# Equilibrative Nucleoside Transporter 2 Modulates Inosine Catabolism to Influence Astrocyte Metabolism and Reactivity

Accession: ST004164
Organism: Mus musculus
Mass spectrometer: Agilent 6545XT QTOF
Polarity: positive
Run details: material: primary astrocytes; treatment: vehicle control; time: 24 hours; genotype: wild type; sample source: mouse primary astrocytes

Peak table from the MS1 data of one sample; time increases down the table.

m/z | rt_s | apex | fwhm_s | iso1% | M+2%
164.008 | 333 | 1.3e3 | 4 | - | -
305.026 | 333 | 8.2e2 | 4 | - | -
283.045 | 333 | 6.0e2 | 3 | - | -
321.000 | 333 | 5.5e2 | 3 | - | -
120.966 | 333 | 5.0e2 | 10 | - | -
299.940 | 333 | 4.4e2 | 5 | - | -
128.070 | 333 | 3.0e2 | 5 | - | -
201.963 | 334 | 1.1e3 | 7 | - | -
182.081 | 334 | 5.1e2 | 12 | - | -
79.054 | 334 | 4.6e2 | 66 | - | -
169.086 | 334 | 3.9e2 | 9 | - | -
154.086 | 334 | 2.8e2 | 4 | - | -
427.377 | 334 | 4.0e2 | 13 | - | -
217.938 | 335 | 6.4e2 | 6 | - | -
167.107 | 335 | 5.4e2 | 13 | - | -
185.990 | 336 | 5.0e2 | 4 | - | -
223.977 | 336 | 1.1e3 | 20 | - | -
129.102 | 336 | 3.5e2 | 9 | - | -
425.362 | 336 | 3.5e2 | 11 | - | -
115.076 | 336 | 3.5e2 | 12 | - | -
109.101 | 337 | 4.6e2 | 14 | - | -
211.038 | 337 | 5.0e2 | 2 | - | -
362.062 | 337 | 4.6e2 | 2 | - | -
125.095 | 337 | 3.1e2 | 7 | - | -
100.076 | 337 | 2.7e2 | 6 | - | -
346.126 | 338 | 5.2e2 | 4 | - | -
121.101 | 338 | 4.3e2 | 14 | - | -
364.064 | 338 | 4.2e2 | 2 | - | -
137.096 | 338 | 3.9e2 | 4 | - | -
128.070 | 338 | 3.5e2 | 5 | - | -
132.076 | 338 | 3.4e2 | 11 | - | -
89.108 | 338 | 3.4e2 | 3 | - | -
152.057 | 338 | 6.7e2 | 3 | - | -
399.346 | 338 | 5.5e2 | 16 | - | -
155.070 | 338 | 4.0e2 | 9 | - | -
139.075 | 338 | 4.0e2 | 11 | - | -
130.050 | 338 | 3.6e2 | 5 | - | -
121.064 | 338 | 3.0e2 | 9 | - | -
113.060 | 339 | 4.4e2 | 10 | - | -
122.081 | 339 | 4.0e2 | 6 | - | -
251.982 | 339 | 5.3e2 | 17 | - | -
196.877 | 339 | 4.8e2 | 7 | - | -
125.071 | 339 | 3.8e2 | 7 | - | -
104.071 | 339 | 3.7e2 | 6 | - | -
107.086 | 339 | 3.6e2 | 29 | - | -
200.094 | 339 | 2.7e2 | 3 | - | -
154.086 | 339 | 2.3e2 | 3 | - | -
201.102 | 340 | 7.7e2 | 12 | - | -
84.045 | 340 | 7.0e2 | 11 | - | -
294.854 | 340 | 6.7e2 | 6 | - | -
111.081 | 340 | 5.9e2 | 16 | - | -
91.054 | 340 | 5.2e2 | 90 | - | -
101.060 | 340 | 4.1e2 | 12 | - | -
165.054 | 340 | 3.9e2 | 6 | - | -
103.086 | 340 | 2.9e2 | 4 | - | -
414.812 | 340 | 2.8e2 | 3 | - | -
278.880 | 340 | 6.1e2 | 7 | - | -
139.050 | 340 | 5.1e2 | 12 | - | -
180.904 | 340 | 4.0e2 | 5 | - | -
152.070 | 340 | 3.9e2 | 11 | - | -
123.117 | 340 | 3.4e2 | 7 | - | -
127.075 | 340 | 3.1e2 | 8 | - | -
123.055 | 340 | 3.1e2 | 7 | - | -
124.086 | 340 | 3.0e2 | 10 | - | -
109.076 | 341 | 3.6e2 | 13 | - | -
430.785 | 341 | 2.5e2 | 4 | - | -
366.053 | 343 | 8.0e2 | 6 | - | -
78.985 | 343 | 4.6e2 | 11 | - | -
389.120 | 344 | 1.1e3 | 5 | - | -
342.018 | 344 | 7.5e2 | 6 | - | -
158.951 | 344 | 6.1e2 | 7 | - | -
102.091 | 344 | 4.0e2 | 6 | - | -
451.141 | 345 | 8.4e2 | 5 | - | -
244.039 | 345 | 8.0e2 | 7 | - | -
405.095 | 345 | 7.8e2 | 4 | - | -
56.049 | 345 | 6.2e2 | 7 | - | -
326.013 | 345 | 6.0e2 | 7 | - | -
162.955 | 345 | 4.4e2 | 5 | - | -
304.097 | 345 | 1.0e3 | 8 | - | -
341.988 | 345 | 9.6e2 | 8 | - | -
357.962 | 345 | 5.0e2 | 7 | - | -
469.152 | 345 | 4.6e2 | 3 | - | -
408.071 | 345 | 4.0e2 | 3 | - | -
287.089 | 346 | 8.7e2 | 7 | - | -
224.028 | 346 | 6.4e2 | 7 | - | -
205.154 | 348 | 9.2e2 | 10 | - | -
290.145 | 348 | 3.8e2 | 3 | - | -
124.076 | 348 | 4.5e2 | 5 | - | -
198.196 | 349 | 4.6e2 | 7 | - | -
341.028 | 349 | 3.6e2 | 3 | - | -
123.055 | 349 | 2.6e2 | 3 | - | -
103.955 | 350 | 4.5e2 | 8 | - | -
744.086 | 350 | 3.0e2 | 4 | - | -
251.982 | 350 | 2.9e2 | 5 | - | -
140.126 | 350 | 2.9e2 | 2 | - | -
111.080 | 351 | 7.3e2 | 25 | - | -
180.904 | 351 | 5.3e2 | 7 | - | -
142.948 | 351 | 3.9e2 | 7 | - | -
212.851 | 351 | 3.8e2 | 6 | - | -
143.154 | 351 | 3.5e2 | 5 | - | -
196.877 | 351 | 6.7e2 | 8 | - | -
116.071 | 351 | 6.0e2 | 5 | - | -
743.084 | 351 | 5.6e2 | 6 | 151 | -
121.064 | 351 | 2.9e2 | 12 | - | -
112.076 | 352 | 3.4e2 | 4 | - | -
119.087 | 352 | 2.9e2 | 8 | - | -
143.118 | 352 | 2.3e2 | 2 | - | -
726.151 | 353 | 1.2e3 | 3 | - | -
158.950 | 353 | 3.6e2 | 3 | - | -
338.075 | 353 | 1.1e3 | 6 | - | -
567.938 | 354 | 1.4e3 | 9 | - | -
1036.974 | 354 | 5.9e2 | 5 | - | -
1052.949 | 354 | 4.4e2 | 3 | - | -
105.110 | 354 | 3.3e2 | 2 | - | -
82.998 | 354 | 3.0e2 | 3 | - | -
1014.994 | 354 | 1.2e3 | 4 | - | -
583.912 | 354 | 6.5e2 | 9 | - | -
101.060 | 354 | 5.0e2 | 31 | - | -
115.076 | 354 | 4.1e2 | 9 | - | -
551.964 | 355 | 7.7e2 | 8 | - | -
127.075 | 355 | 3.9e2 | 9 | - | -
107.086 | 355 | 3.9e2 | 23 | - | -
258.110 | 355 | 8.3e2 | 8 | - | -
100.076 | 355 | 4.0e2 | 17 | - | -
337.141 | 355 | 3.9e2 | 10 | - | -
154.086 | 355 | 3.7e2 | 13 | - | -
111.044 | 355 | 3.0e2 | 12 | - | -
182.081 | 356 | 6.5e2 | 9 | - | -
427.377 | 356 | 4.1e2 | 44 | - | -
408.178 | 356 | 3.4e2 | 6 | - | -
142.122 | 356 | 2.7e2 | 2 | - | -
712.189 | 356 | 5.3e2 | 2 | - | -
84.045 | 357 | 8.3e2 | 7 | - | -
137.097 | 357 | 4.0e2 | 13 | - | -
322.076 | 357 | 8.1e2 | 3 | - | -
130.050 | 357 | 4.5e2 | 3 | - | -
304.065 | 357 | 3.6e2 | 2 | - | -
605.894 | 357 | 2.9e2 | 5 | - | -
589.919 | 357 | 2.6e2 | 3 | - | -
109.051 | 358 | 3.9e2 | 9 | - | -
153.091 | 358 | 4.7e2 | 32 | - | -
124.076 | 359 | 4.2e2 | 5 | - | -
108.080 | 359 | 4.1e2 | 6 | - | -
129.102 | 360 | 4.2e2 | 23 | - | -
85.066 | 360 | 3.1e2 | 12 | - | -
437.096 | 361 | 3.4e2 | 2 | - | -
88.076 | 362 | 3.6e2 | 9 | - | -
95.060 | 362 | 3.3e2 | 15 | - | -
251.982 | 362 | 3.2e2 | 13 | - | -
174.896 | 362 | 3.1e2 | 5 | - | -
114.103 | 363 | 9.5e2 | 8 | - | -
112.087 | 363 | 6.0e2 | 11 | - | -
152.057 | 363 | 5.9e2 | 4 | - | -
115.087 | 363 | 4.2e2 | 9 | - | -
466.012 | 363 | 5.5e2 | 4 | - | -
131.129 | 363 | 5.0e2 | 9 | - | -
481.986 | 363 | 4.4e2 | 4 | - | -
79.054 | 363 | 3.8e2 | 19 | - | -
124.086 | 363 | 3.5e2 | 22 | - | -
234.833 | 363 | 2.8e2 | 7 | - | -
195.138 | 364 | 3.7e2 | 12 | - | -
131.100 | 364 | 4.5e2 | 8 | - | -
164.929 | 364 | 3.7e2 | 7 | - | -
200.094 | 364 | 3.5e2 | 12 | - | -
71.049 | 364 | 3.5e2 | 7 | - | -
133.098 | 365 | 5.5e2 | 8 | - | -
132.076 | 365 | 4.1e2 | 8 | - | -
212.851 | 365 | 3.3e2 | 9 | - | -
98.060 | 365 | 5.2e2 | 15 | - | -
110.071 | 366 | 1.1e3 | 48 | - | -
144.927 | 366 | 4.9e2 | 9 | - | -
165.054 | 366 | 3.5e2 | 36 | - | -
203.222 | 367 | 5.4e2 | 8 | - | -
142.142 | 367 | 2.5e2 | 3 | - | -
73.085 | 367 | 4.0e2 | 6 | - | -
218.859 | 367 | 3.7e2 | 8 | - | -
119.087 | 367 | 3.1e2 | 8 | - | -
160.901 | 368 | 7.6e2 | 13 | - | -
180.904 | 368 | 5.5e2 | 13 | - | -
144.113 | 368 | 4.5e2 | 7 | - | -
437.302 | 368 | 4.0e2 | 45 | - | -
176.875 | 368 | 3.2e2 | 4 | - | -
425.362 | 368 | 4.3e2 | 31 | - | -
139.094 | 368 | 3.2e2 | 7 | - | -
196.877 | 369 | 5.7e2 | 12 | - | -
108.080 | 369 | 3.7e2 | 9 | - | -
137.097 | 369 | 3.0e2 | 3 | - | -
142.947 | 369 | 2.5e2 | 5 | - | -
522.929 | 370 | 1.0e3 | 2 | - | -
544.912 | 370 | 5.9e2 | 2 | - | -
121.064 | 370 | 2.8e2 | 7 | - | -
506.956 | 370 | 9.8e2 | 3 | - | -
123.117 | 370 | 3.1e2 | 2 | - | -
128.070 | 371 | 5.6e2 | 40 | - | -
556.137 | 371 | 5.2e2 | 2 | - | -
183.102 | 371 | 3.1e2 | 10 | - | -
247.093 | 371 | 2.7e2 | 3 | - | -
337.142 | 371 | 4.2e2 | 7 | - | -
212.095 | 371 | 3.7e2 | 5 | - | -
624.316 | 372 | 2.4e2 | 2 | 113 | -
673.095 | 372 | 9.8e2 | 6 | 26 | -
130.050 | 372 | 7.8e2 | 5 | - | -
258.110 | 372 | 6.6e2 | 6 | - | -
935.970 | 372 | 6.1e2 | 3 | 112 | -
79.054 | 372 | 4.2e2 | 83 | - | -
586.251 | 372 | 3.3e2 | 2 | - | -
139.095 | 372 | 2.7e2 | 4 | - | -
669.077 | 373 | 9.7e2 | 4 | - | -
744.081 | 373 | 9.4e2 | 3 | - | -
166.062 | 373 | 4.0e2 | 6 | - | -
84.045 | 373 | 9.0e2 | 6 | - | -
484.115 | 373 | 6.3e2 | 4 | - | -
671.074 | 373 | 6.0e2 | 3 | - | -
210.196 | 373 | 3.5e2 | 10 | - | -
206.055 | 373 | 3.3e2 | 9 | - | -
307.083 | 374 | 8.0e2 | 5 | - | -
657.121 | 374 | 7.7e2 | 5 | - | -
235.060 | 374 | 2.7e2 | 5 | - | -
375.098 | 374 | 9.4e2 | 8 | - | -
99.044 | 374 | 5.4e2 | 76 | - | -
689.067 | 374 | 4.4e2 | 4 | - | -
115.076 | 374 | 4.0e2 | 10 | - | -
446.135 | 374 | 3.9e2 | 5 | - | -
359.123 | 375 | 5.2e2 | 21 | - | -
429.240 | 375 | 3.7e2 | 37 | - | -
430.160 | 375 | 2.9e2 | 4 | - | -
180.998 | 375 | 5.0e2 | 8 | - | -
205.035 | 375 | 4.5e2 | 11 | - | -
90.935 | 375 | 3.9e2 | 13 | - | -
98.060 | 375 | 3.3e2 | 7 | - | -
402.097 | 375 | 3.1e2 | 6 | - | -
123.055 | 376 | 3.8e2 | 26 | - | -
463.317 | 376 | 3.7e2 | 29 | - | -
153.138 | 376 | 5.2e2 | 160 | - | -
421.328 | 376 | 3.0e2 | 7 | - | -
195.138 | 376 | 2.9e2 | 8 | - | -
105.954 | 377 | 4.7e2 | 22 | - | -
172.181 | 378 | 3.5e2 | 12 | - | -
250.987 | 378 | 3.0e2 | 3 | - | -
124.076 | 378 | 4.0e2 | 26 | - | -
103.955 | 379 | 9.8e2 | 19 | - | -
629.242 | 379 | 5.6e2 | 4 | - | -
143.154 | 379 | 5.5e2 | 98 | - | -
196.877 | 379 | 4.9e2 | 35 | - | -
128.126 | 379 | 4.0e2 | 20 | - | -
124.086 | 379 | 2.9e2 | 8 | - | -
138.066 | 380 | 7.3e2 | 82 | - | -
218.859 | 380 | 4.3e2 | 20 | - | -
200.095 | 380 | 2.9e2 | 3 | - | -
581.186 | 380 | 4.4e2 | 2 | - | -
425.362 | 380 | 2.7e2 | 5 | - | -
505.972 | 381 | 5.9e2 | 4 | - | -
164.929 | 381 | 3.5e2 | 15 | - | -
483.990 | 381 | 1.3e3 | 4 | - | -
413.212 | 381 | 8.9e2 | 5 | - | -
93.070 | 382 | 7.8e2 | 389 | - | -
180.998 | 382 | 3.1e2 | 5 | - | -
139.094 | 382 | 2.4e2 | 6 | - | -
137.097 | 382 | 3.0e2 | 13 | - | -
115.076 | 382 | 2.9e2 | 4 | - | -
109.064 | 383 | 4.2e2 | 7 | - | -
102.091 | 383 | 4.0e2 | 8 | - | -
101.060 | 383 | 3.7e2 | 33 | - | -
251.982 | 383 | 3.3e2 | 13 | - | -
421.328 | 383 | 3.0e2 | 7 | - | -
85.065 | 383 | 4.9e2 | 16 | - | -
210.196 | 383 | 3.5e2 | 4 | - | -
111.080 | 384 | 6.3e2 | 40 | - | -
142.142 | 384 | 4.5e2 | 19 | - | -
67.055 | 384 | 3.4e2 | 5 | - | -
195.123 | 384 | 2.9e2 | 3 | - | -
237.195 | 384 | 2.7e2 | 2 | - | -
320.218 | 384 | 5.9e2 | 8 | - | -
113.060 | 384 | 5.5e2 | 112 | - | -
246.155 | 384 | 4.3e2 | 5 | - | -
142.948 | 384 | 2.9e2 | 5 | - | -
112.076 | 385 | 4.5e2 | 17 | - | -
82.065 | 385 | 1.0e3 | 100 | - | -
180.904 | 385 | 5.0e2 | 53 | - | -
99.099 | 385 | 4.4e2 | 22 | - | -
107.086 | 385 | 4.1e2 | 17 | - | -
153.091 | 386 | 4.5e2 | 32 | - | -
139.075 | 387 | 5.1e2 | 40 | - | -
156.139 | 387 | 3.1e2 | 6 | - | -
125.096 | 388 | 2.9e2 | 7 | - | -
200.095 | 388 | 1.1e3 | 4 | - | -
561.951 | 388 | 6.9e2 | 6 | - | -
545.978 | 389 | 1.1e3 | 5 | - | -
583.933 | 389 | 4.6e2 | 6 | - | -
111.055 | 389 | 2.8e2 | 5 | - | -
567.959 | 389 | 4.2e2 | 6 | - | -
121.040 | 389 | 3.4e2 | 12 | - | -
165.054 | 390 | 3.8e2 | 13 | - | -
155.070 | 391 | 4.1e2 | 45 | - | -
157.169 | 391 | 3.1e2 | 12 | - | -
132.076 | 391 | 3.4e2 | 12 | - | -
124.086 | 392 | 3.3e2 | 7 | - | -
100.076 | 393 | 9.3e2 | 9 | - | -
77.038 | 393 | 6.2e2 | 114 | - | -
140.056 | 393 | 4.4e2 | 9 | - | -
212.095 | 393 | 2.5e2 | 3 | - | -
171.149 | 394 | 1.2e3 | 7 | - | -
98.975 | 394 | 5.6e2 | 82 | - | -
108.080 | 394 | 3.7e2 | 19 | - | -
95.060 | 394 | 3.6e2 | 16 | - | -
139.094 | 394 | 2.8e2 | 6 | - | -
109.065 | 395 | 4.3e2 | 8 | - | -
205.035 | 395 | 3.3e2 | 3 | - | -
484.275 | 395 | 1.2e3 | 6 | - | -
195.122 | 395 | 3.7e2 | 12 | - | -
240.170 | 395 | 3.6e2 | 5 | - | -
425.362 | 395 | 3.6e2 | 15 | - | -
210.196 | 395 | 3.2e2 | 4 | - | -
170.118 | 395 | 2.7e2 | 4 | - | -
113.046 | 396 | 4.7e2 | 15 | - | -
176.875 | 396 | 4.3e2 | 45 | - | -
251.982 | 397 | 3.3e2 | 11 | - | -
123.117 | 397 | 2.9e2 | 11 | - | -
246.181 | 397 | 2.3e2 | 4 | - | -
129.102 | 397 | 4.9e2 | 65 | - | -
111.044 | 397 | 3.1e2 | 7 | - | -
429.238 | 397 | 3.0e2 | 2 | - | -
155.070 | 398 | 4.1e2 | 11 | - | -
164.929 | 398 | 3.3e2 | 4 | - | -
434.262 | 401 | 3.4e2 | 3 | - | -
421.328 | 401 | 3.0e2 | 15 | - | -
103.086 | 402 | 6.2e2 | 81 | - | -
107.086 | 402 | 3.4e2 | 34 | - | -
115.076 | 402 | 4.3e2 | 20 | - | -
183.103 | 403 | 2.8e2 | 3 | - | -
195.138 | 403 | 2.6e2 | 6 | - | -
142.948 | 403 | 2.5e2 | 3 | - | -
137.097 | 404 | 3.4e2 | 5 | - | -
237.194 | 404 | 3.0e2 | 5 | - | -
55.054 | 406 | 5.9e2 | 22 | - | -
143.117 | 406 | 4.3e2 | 12 | - | -
113.115 | 406 | 3.1e2 | 15 | - | -
146.107 | 406 | 4.0e2 | 4 | - | -
99.099 | 407 | 5.3e2 | 71 | - | -
427.376 | 407 | 3.3e2 | 25 | - | -
160.901 | 407 | 1.3e3 | 82 | - | -
90.110 | 407 | 4.4e2 | 3 | - | -
165.054 | 407 | 3.0e2 | 9 | - | -
227.186 | 408 | 4.1e2 | 16 | - | -
110.096 | 409 | 9.4e2 | 151 | - | -
121.040 | 409 | 3.0e2 | 3 | - | -
359.123 | 409 | 2.6e2 | 4 | - | -
117.103 | 409 | 9.5e2 | 6 | - | -
244.147 | 409 | 7.2e2 | 23 | - | -
142.032 | 410 | 6.2e2 | 24 | - | -
125.071 | 410 | 4.0e2 | 62 | - | -
100.076 | 411 | 1.2e3 | 8 | - | -
230.132 | 411 | 4.8e2 | 21 | - | -
155.070 | 411 | 3.9e2 | 36 | - | -
164.929 | 411 | 3.5e2 | 21 | - | -
132.077 | 411 | 3.1e2 | 4 | - | -
263.170 | 411 | 6.2e2 | 18 | - | -
115.076 | 411 | 3.6e2 | 3 | - | -
463.317 | 411 | 3.0e2 | 2 | - | -
84.045 | 412 | 2.8e2 | 2 | - | -
159.168 | 412 | 1.0e3 | 68 | - | -
291.184 | 412 | 5.4e2 | 18 | - | -
310.187 | 412 | 3.3e2 | 4 | - | -
140.126 | 413 | 2.9e2 | 14 | - | -
95.060 | 413 | 3.0e2 | 4 | - | -
195.137 | 413 | 2.8e2 | 5 | - | -
325.160 | 414 | 5.5e2 | 7 | - | -
199.132 | 414 | 4.1e2 | 6 | - | -
200.094 | 414 | 3.6e2 | 15 | - | -
180.998 | 414 | 3.4e2 | 18 | - | -
202.105 | 415 | 3.2e2 | 4 | - | -
212.095 | 416 | 3.0e2 | 6 | - | -
130.142 | 416 | 5.8e2 | 64 | - | -
187.144 | 416 | 5.2e2 | 12 | - | -
111.044 | 416 | 2.6e2 | 5 | - | -
84.045 | 417 | 2.8e2 | 13 | - | -
205.035 | 417 | 2.8e2 | 8 | - | -
109.064 | 417 | 5.2e2 | 10 | - | -
251.982 | 417 | 3.6e2 | 23 | - | -
421.328 | 417 | 3.0e2 | 14 | - | -
113.115 | 417 | 2.8e2 | 4 | - | -
210.196 | 417 | 2.8e2 | 8 | - | -
196.877 | 417 | 2.7e2 | 8 | - | -
91.054 | 418 | 5.5e2 | 79 | - | -
156.139 | 418 | 4.6e2 | 9 | - | -
128.126 | 418 | 4.5e2 | 46 | - | -
140.126 | 418 | 3.1e2 | 3 | - | -
90.110 | 418 | 3.1e2 | 7 | - | -
152.070 | 420 | 4.1e2 | 93 | - | -
195.138 | 420 | 2.6e2 | 6 | - | -
82.914 | 420 | 5.9e2 | 343 | - | -
147.169 | 420 | 3.8e2 | 48 | - | -
182.081 | 421 | 3.8e2 | 25 | - | -
85.065 | 421 | 3.0e2 | 6 | - | -
203.223 | 421 | 1.3e3 | 76 | - | -
172.181 | 422 | 4.3e2 | 50 | - | -
95.060 | 422 | 3.0e2 | 6 | - | -
183.102 | 422 | 2.8e2 | 3 | - | -
157.170 | 423 | 3.2e2 | 18 | - | -
124.086 | 423 | 3.1e2 | 3 | - | -
